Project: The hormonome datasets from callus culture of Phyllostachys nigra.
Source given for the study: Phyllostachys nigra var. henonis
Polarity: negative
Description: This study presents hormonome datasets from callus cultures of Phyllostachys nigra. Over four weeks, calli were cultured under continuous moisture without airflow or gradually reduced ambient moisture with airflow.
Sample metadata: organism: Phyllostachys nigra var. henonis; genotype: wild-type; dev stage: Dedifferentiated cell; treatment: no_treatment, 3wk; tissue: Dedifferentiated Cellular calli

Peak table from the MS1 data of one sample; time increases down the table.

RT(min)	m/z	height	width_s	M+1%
15.07	214.145	1.1e5	6	-
15.08	209.082	3.4e4	9	-
15.14	208.985	1.6e3	21	-
15.17	214.149	7.8e5	6	-
15.22	209.119	7.7e4	7	-
15.28	214.081	9.0e2	4	-
15.31	209.102	1.5e3	9	-
15.33	214.003	1.6e3	9	-
15.33	214.063	1.8e3	12	-
15.36	209.155	1.3e3	7	-
15.37	209.014	1.7e3	33	-
15.40	214.182	1.4e3	2	-
15.41	214.091	4.9e3	6	-
15.43	209.102	1.1e3	3	-
15.43	214.150	2.9e4	6	-
15.48	209.009	3.7e3	149	-
15.50	214.080	8.1e2	3	-
15.51	214.003	1.4e3	3	-
15.55	209.155	1.3e3	9	-
15.56	209.057	1.1e3	7	-
15.57	214.072	1.3e3	8	-
15.62	214.003	1.7e3	17	-
15.62	214.063	1.7e3	14	-
15.63	209.059	2.5e3	6	-
15.63	209.155	8.9e2	7	-
15.66	209.014	1.1e3	5	-
15.66	214.154	1.9e3	4	-
15.75	209.046	5.7e3	149	-
15.79	214.063	1.6e3	15	-
15.79	208.985	1.3e3	4	-
15.80	214.072	1.5e3	6	-
15.82	214.036	1.1e3	4	-
15.87	214.154	1.6e3	8	-
15.87	214.003	1.4e3	9	-
15.87	209.014	1.3e3	5	-
15.89	214.117	7.9e3	10	-
15.91	214.081	8.7e2	2	-
15.92	209.102	2.3e5	6	-
15.96	214.072	1.1e3	7	-
15.98	214.063	1.1e3	2	-
15.99	214.182	1.5e3	2	-
16.00	214.154	1.3e3	3	-
16.01	208.985	1.6e3	5	-
16.04	214.080	7.8e2	3	-
16.09	209.073	2.0e4	6	-
16.09	209.095	9.0e3	5	-
16.10	214.072	1.5e3	2	-
16.12	209.082	3.2e5	6	-
16.13	209.101	4.7e5	6	-
16.14	214.109	6.0e3	10	-
16.14	214.063	2.1e3	8	-
16.23	209.094	5.1e3	48	-
16.23	209.014	1.3e3	7	-
16.24	214.153	2.2e3	8	-
16.24	209.057	1.8e3	8	-
16.25	214.036	1.4e3	5	-
16.28	209.155	1.4e3	9	-
16.37	214.080	1.1e3	3	-
16.38	209.155	1.1e3	3	-
16.39	214.072	1.7e3	5	-
16.44	214.036	1.0e3	2	-
16.47	214.145	1.7e5	6	-
16.56	209.021	9.6e2	3	-
16.56	214.063	1.5e3	11	-
16.59	214.003	2.0e3	18	-
16.64	209.057	1.9e3	29	-
16.66	214.153	2.4e3	9	-
16.67	209.014	1.2e3	5	-
16.68	208.985	1.8e3	16	-
16.71	214.153	3.4e3	4	-
16.72	214.036	1.2e3	3	-
16.74	209.020	1.0e3	5	-
16.77	214.063	1.3e3	4	-
16.77	208.940	3.4e3	25	-
16.84	214.072	1.3e3	9	-
16.85	209.155	2.0e3	10	-
16.88	214.063	1.5e3	3	-
16.93	209.014	1.5e3	11	-
16.94	214.153	2.2e3	4	-
16.95	209.021	1.2e3	4	-
16.97	214.081	1.0e3	2	-
16.97	214.036	8.8e2	3	-
16.97	208.985	1.5e3	3	-
16.98	214.063	2.0e3	2	-
16.98	214.072	9.8e2	3	-
17.03	333.229	3.7e3	5	-
17.05	331.072	1.2e4	6	-
17.05	331.120	9.8e3	6	-
17.05	331.192	2.3e3	3	-
17.05	333.183	2.2e4	6	-
17.06	331.095	1.6e3	3	-
17.11	331.204	1.9e3	9	-
17.12	331.187	2.5e3	6	-
17.12	333.147	4.8e3	19	-
17.12	333.084	1.3e3	3	-
17.14	333.208	2.9e3	5	-
17.16	331.104	7.7e3	25	-
17.17	333.219	1.8e3	3	-
17.21	333.219	2.1e3	12	-
17.21	333.111	1.6e3	6	-
17.25	331.119	1.4e4	6	-
17.27	333.255	2.8e3	4	-
17.27	331.249	1.1e5	5	-
17.29	333.100	1.5e3	2	-
17.34	333.229	3.2e3	5	-
17.35	333.110	2.1e3	10	-
17.36	331.266	9.9e3	5	-
17.37	331.140	1.3e4	29	-
17.39	331.219	2.6e4	4	-
17.45	333.219	3.3e3	6	-
17.45	333.229	1.7e3	5	-
17.45	333.100	2.3e3	6	-
17.46	331.214	1.4e5	7	-
17.46	333.031	7.5e3	5	-
17.49	331.000	1.7e4	90	-
17.50	331.240	8.7e6	8	-
17.51	333.245	6.2e4	8	-
17.57	333.192	1.8e4	8	-
17.59	333.229	2.5e3	3	-
17.59	333.110	2.5e3	14	-
17.60	333.156	8.2e3	39	-
17.61	333.182	2.7e3	10	-
17.61	331.192	5.8e3	4	-
17.61	331.157	5.4e3	4	-
17.62	333.100	1.7e3	3	-
17.69	333.245	4.3e4	6	-
17.69	331.240	5.7e6	6	-
17.72	331.156	6.3e3	8	-
17.76	331.141	8.8e3	8	-
17.78	333.229	2.7e3	6	-
17.78	333.100	1.8e3	2	-
17.79	333.183	4.6e3	5	-
17.80	333.120	5.2e3	51	-
17.85	333.245	2.0e4	6	-
17.86	331.256	1.4e4	5	-
17.88	331.167	1.1e4	10	-
17.90	333.084	2.1e3	2	-
17.92	331.177	1.0e5	9	-
17.92	333.229	1.8e3	2	-
17.94	331.133	4.0e3	4	-
17.94	331.204	3.3e3	5	-
17.96	331.070	2.4e3	5	-
18.00	333.168	2.9e6	6	-
18.02	331.250	9.8e4	6	-
18.05	331.104	7.6e3	46	-
18.06	331.156	1.5e4	9	-
18.11	331.141	9.2e3	33	-
18.12	333.219	2.8e3	7	-
18.14	333.022	1.7e3	3	-
18.18	333.208	1.2e3	2	-
18.19	333.075	2.0e3	6	-
18.20	331.250	1.3e5	6	-
18.20	333.256	4.2e3	5	-
18.25	333.135	8.3e3	19	-
18.26	331.177	6.9e4	8	-
18.26	333.075	3.5e3	3	-
18.30	333.208	2.4e3	8	-
18.35	333.111	2.1e3	8	-
18.37	331.155	1.6e4	12	-
18.40	333.229	5.3e3	15	-
18.43	331.203	3.3e3	10	-
18.43	331.192	1.8e3	2	-
18.45	331.167	4.1e3	8	-
18.45	333.183	4.3e3	2	-
18.47	333.111	1.6e3	2	-
18.48	331.192	2.1e3	3	-
18.48	331.132	2.1e3	4	-
18.59	328.120	2.0e3	4	-
18.59	322.115	1.5e3	3	-
18.61	328.248	2.1e3	3	-
18.68	328.177	1.4e4	8	-
18.70	322.186	2.7e3	5	-
18.74	328.222	9.5e5	14	-
18.81	328.139	5.5e3	8	-
18.84	328.195	2.7e3	7	-
18.86	328.231	2.1e4	6	-
18.88	322.152	1.5e3	2	-
18.91	328.120	1.7e3	3	-
18.93	322.188	2.1e3	6	-
18.98	328.241	2.6e3	2	-
18.99	328.157	4.2e3	10	-
19.01	328.202	2.8e3	4	-
19.03	322.203	5.8e4	6	-
19.07	328.149	4.8e3	6	-
19.13	328.249	3.4e3	8	-
19.15	328.120	5.3e3	7	-
19.22	322.094	2.5e3	10	-
19.22	322.139	1.5e3	3	-
19.25	328.205	4.2e3	5	-
19.27	328.222	8.8e5	14	-
19.31	322.175	2.0e4	19	-
19.32	328.140	4.2e3	10	-
19.33	328.168	1.5e3	3	-
19.37	322.212	1.6e3	4	-
19.40	328.177	6.6e3	13	-
19.42	328.232	1.5e4	5	-
19.45	328.122	4.0e3	9	-
19.46	322.212	1.1e3	3	-
19.50	322.130	4.8e3	12	-
19.53	328.207	2.4e4	3	-
